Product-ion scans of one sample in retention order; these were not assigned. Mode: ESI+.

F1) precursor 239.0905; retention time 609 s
221.076 786
193.073 596
179.102 999

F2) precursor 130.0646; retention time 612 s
112.132 233
103.095 68
102.096 275
101.054 87
99.080 51
87.004 327
86.063 63
84.073 999
74.087 416
58.077 43

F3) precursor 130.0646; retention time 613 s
113.152 161
112.123 306
103.106 74
102.133 296
101.138 76
99.138 59
88.107 107
87.029 377
85.117 163
84.091 999
74.072 437

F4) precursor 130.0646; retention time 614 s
112.081 196
103.119 69
102.118 169
101.128 46
99.098 66
98.076 132
88.067 94
87.043 341
86.119 95
85.030 91
84.083 999
74.102 382
70.086 30

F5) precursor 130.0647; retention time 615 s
99.083 97
98.134 111
87.024 415
85.036 161
84.102 999

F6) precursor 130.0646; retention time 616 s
112.094 253
100.058 45
99.057 74
87.004 360
85.101 93
84.115 999
74.061 299

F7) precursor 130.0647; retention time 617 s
112.145 285
103.069 46
100.093 36
88.099 70
87.012 331
86.035 123
85.064 82
84.081 999

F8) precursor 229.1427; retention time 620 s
211.187 999
201.177 32
197.100 87
193.112 126
187.188 51
147.073 422
141.168 52
129.101 362
111.108 87
101.134 37

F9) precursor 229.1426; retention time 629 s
212.239 63
211.111 999
197.103 54
193.204 119
187.136 51
173.135 35
147.044 466
141.105 39
129.101 364
111.058 79
83.115 50

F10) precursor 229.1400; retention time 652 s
212.230 65
211.114 999
201.235 51
199.106 34
197.140 135
194.241 30
193.134 109
187.097 60
185.144 33
183.152 56
169.201 46
147.031 399
129.061 353
111.126 41
83.101 61

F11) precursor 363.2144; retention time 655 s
345.291 581
327.265 999
315.284 76
309.255 610
299.260 67
297.279 198
291.248 154
287.206 32
285.221 70
281.233 146
279.253 73
273.279 34
269.256 129
267.226 278
265.222 35
263.204 42
251.206 79
249.180 83
243.170 35
241.160 78
239.192 45
225.159 52
223.157 58
209.157 40
201.113 41
187.111 41
175.101 35
171.113 41
163.133 30
147.107 42
121.106 109

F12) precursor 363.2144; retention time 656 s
345.929 38
345.272 579
327.302 999
315.294 75
309.291 611
299.306 62
297.256 187
291.285 158
285.278 72
281.271 157
279.290 86
273.322 36
269.288 150
267.258 299
263.245 46
251.215 81
249.219 73
243.283 33
241.237 84
239.220 33
225.168 50
223.225 50
209.121 43
201.102 33
187.092 32
175.158 35
173.143 31
147.149 43
121.098 112

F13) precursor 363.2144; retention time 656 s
345.912 33
345.289 612
327.315 999
315.324 74
309.301 651
299.327 56
297.281 230
291.257 178
287.342 32
285.203 70
281.258 162
279.261 107
269.262 148
267.256 305
263.247 52
251.243 78
249.254 83
243.209 44
241.225 84
239.226 37
225.272 51
223.188 59
215.257 34
209.130 41
187.138 32
185.155 34
175.157 39
173.116 30
171.145 32
159.129 31
147.158 51
121.125 120

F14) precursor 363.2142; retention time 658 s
345.275 622
327.307 999
315.267 89
309.278 654
300.375 47
299.292 79
297.289 217
291.265 196
287.309 38
285.274 70
281.241 166
279.243 79
273.255 41
269.246 147
267.270 305
261.184 31
251.203 67
249.301 88
243.277 36
241.231 94
239.211 31
231.162 35
227.190 31
225.216 60
223.157 74
209.203 41
207.185 30
201.110 33
187.161 47
175.159 42
171.198 33
163.162 32
147.109 35
121.089 131

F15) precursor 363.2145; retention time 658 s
345.303 574
327.303 999
315.298 74
309.297 602
299.326 56
297.277 221
291.294 177
285.314 53
281.256 156
279.304 72
269.285 146
267.289 281
265.263 36
263.296 59
261.304 32
253.221 31
251.225 81
249.257 80
243.219 37
241.242 80
239.217 35
231.120 33
227.261 35
225.200 38
223.178 61
209.163 46
187.081 33
175.125 32
171.164 34
163.201 35
147.110 45
121.130 128

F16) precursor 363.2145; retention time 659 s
345.269 670
327.295 999
315.257 75
309.252 598
299.215 61
297.283 241
291.248 187
285.268 78
281.250 156
279.247 88
273.225 39
269.247 150
267.257 305
265.204 36
263.263 52
251.209 82
249.201 94
243.191 45
241.176 78
239.197 39
225.182 47
223.166 74
209.105 36
207.174 32
201.133 38
187.105 39
175.113 42
171.217 37
147.089 35
121.117 140

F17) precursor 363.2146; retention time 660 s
345.311 573
327.881 48
327.262 999
315.268 73
309.292 593
299.290 62
297.259 205
291.269 162
285.245 68
281.228 163
279.246 77
273.250 38
269.272 147
267.251 275
265.237 32
263.253 40
251.198 82
249.231 78
243.154 33
241.209 74
239.167 39
225.218 45
223.150 66
209.148 44
207.150 30
201.137 42
187.094 39
175.157 44
171.209 34
147.188 39
121.119 123

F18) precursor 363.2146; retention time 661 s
345.293 577
327.289 999
315.302 80
309.258 605
299.277 67
297.255 204
291.245 181
285.228 61
281.233 146
279.269 74
273.233 32
269.257 145
267.245 264
265.198 36
263.248 49
253.209 31
251.214 81
249.230 79
243.184 36
241.190 85
239.192 49
227.232 35
225.147 45
223.172 66
209.124 33
201.094 33
187.104 36
185.121 31
175.145 37
147.136 33
121.106 115

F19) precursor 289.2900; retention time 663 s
107.109 94
106.124 999
88.122 269

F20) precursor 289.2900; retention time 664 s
271.335 142
270.338 442
107.091 88
106.117 999
102.123 45
88.125 294

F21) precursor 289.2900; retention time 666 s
107.143 114
106.128 999
102.137 191
89.103 45
88.117 379

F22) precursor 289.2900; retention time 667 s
270.341 999
244.308 68
107.113 65
106.109 583
102.137 111
88.105 229

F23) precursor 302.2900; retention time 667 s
285.204 999
246.251 132
241.235 59
240.258 104
228.261 68
225.212 31
207.138 46
202.135 287
201.153 751
183.149 148
173.114 91
158.144 37
132.102 312
131.118 43
104.086 107
103.105 31

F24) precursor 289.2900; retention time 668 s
271.363 163
270.386 999
244.347 68
107.139 36
106.133 507
102.157 97
88.150 201

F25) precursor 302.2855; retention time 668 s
285.282 910
240.281 117
228.256 85
225.195 31
220.219 49
219.211 33
207.178 44
202.171 396
201.177 999
183.171 223
176.171 47
173.169 131
165.209 38
158.151 69
155.203 45
150.115 53
132.132 571
131.125 112
115.117 35
104.106 170
103.123 63
90.083 30

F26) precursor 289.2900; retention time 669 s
272.126 64
257.230 32
107.120 999

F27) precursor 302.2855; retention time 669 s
285.219 764
246.298 186
240.297 102
228.268 103
219.153 37
202.174 424
201.174 999
183.150 237
173.178 138
158.170 102
155.136 59
150.109 70
141.118 46
132.121 777
131.093 161
115.134 33
104.111 283
103.121 109
90.092 41

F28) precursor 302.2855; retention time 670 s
285.271 665
258.216 34
246.257 198
241.274 41
240.269 62
228.213 81
220.180 48
219.225 30
207.220 33
202.142 395
201.130 999
183.140 213
176.148 103
173.129 141
159.166 34
158.173 100
155.127 47
150.084 61
132.058 777
131.108 199
115.106 36
104.069 275
103.072 104
90.047 41

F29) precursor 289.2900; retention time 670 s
271.369 181
270.365 999
244.346 73
107.118 36
106.138 487
102.162 95
88.132 202

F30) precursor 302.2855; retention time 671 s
285.297 653
246.312 167
241.284 31
240.274 76
220.232 41
219.179 46
202.161 384
201.188 999
183.182 208
176.159 93
173.168 144
159.150 43
158.178 122
155.169 51
150.186 62
141.183 42
132.110 839
131.116 211
104.118 285
103.114 103

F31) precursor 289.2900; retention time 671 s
271.362 278
270.391 999
244.341 79
107.140 43
106.147 510
102.158 101
88.151 205

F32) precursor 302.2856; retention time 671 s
285.284 510
246.301 157
240.304 77
228.285 102
220.226 61
219.255 31
202.170 413
201.166 999
183.170 200
173.145 129
158.184 138
155.182 45
150.147 65
141.178 34
132.126 817
131.148 180
115.114 32
104.115 274
90.103 37

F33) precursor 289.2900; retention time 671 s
271.359 224
270.383 999
244.358 62
107.147 40
106.133 475
102.175 103
88.146 192

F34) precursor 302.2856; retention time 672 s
285.284 510
246.297 186
240.282 66
228.257 85
220.209 40
219.253 33
207.206 35
202.196 456
201.183 999
183.190 229
176.178 87
173.139 109
155.192 57
150.143 77
141.124 44
132.163 823
131.168 207
129.157 32
115.115 33
104.125 289

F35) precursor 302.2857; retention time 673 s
285.235 409
246.287 147
240.227 59
228.200 81
220.187 45
219.185 34
202.134 403
201.162 999
183.109 205
176.157 89
173.079 117
158.146 116
155.143 41
150.070 63
141.098 41
132.128 787
131.122 192
115.117 30
104.100 251
103.072 98
90.101 33

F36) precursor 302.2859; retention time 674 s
285.247 380
246.301 175
241.236 34
240.285 72
228.239 74
220.191 46
219.135 43
202.146 417
201.140 999
183.150 225
176.159 94
173.167 142
159.113 31
158.172 132
155.129 51
150.089 74
141.125 44
132.116 801
131.133 197
115.157 30
104.121 298
103.109 111
90.081 39

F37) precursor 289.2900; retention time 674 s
244.303 232
107.099 41
106.144 999

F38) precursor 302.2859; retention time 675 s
285.272 376
246.276 179
240.291 44
228.230 94
220.195 39
219.228 33
202.170 425
201.170 999
183.169 231
176.188 95
173.158 111
159.180 33
158.155 109
155.164 47
150.107 85
141.145 40
132.129 860
131.115 216
115.118 32
104.104 294
103.107 120
90.122 40

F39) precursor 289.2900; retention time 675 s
275.734 45
269.284 41
257.125 123
247.230 64
245.294 620
232.295 66
219.261 30
202.243 115
201.241 66
189.134 53
188.226 52
187.208 37
183.209 39
132.167 35
118.151 116
116.147 37
107.147 999
89.119 320

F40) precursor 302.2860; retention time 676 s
285.241 339
284.327 41
246.277 192
228.222 104
220.234 41
219.188 36
202.154 429
201.157 999
183.161 235
176.139 105
173.146 131
159.119 33
158.139 135
155.114 59
150.116 74
132.093 863
131.111 228
129.066 33
116.133 31
115.070 36
104.103 321
103.111 109

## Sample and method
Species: Homo sapiens
Mass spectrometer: LTQ Orbitrap Velos (Thermo Scientific)
Run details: material: maternal plasma
Dataset: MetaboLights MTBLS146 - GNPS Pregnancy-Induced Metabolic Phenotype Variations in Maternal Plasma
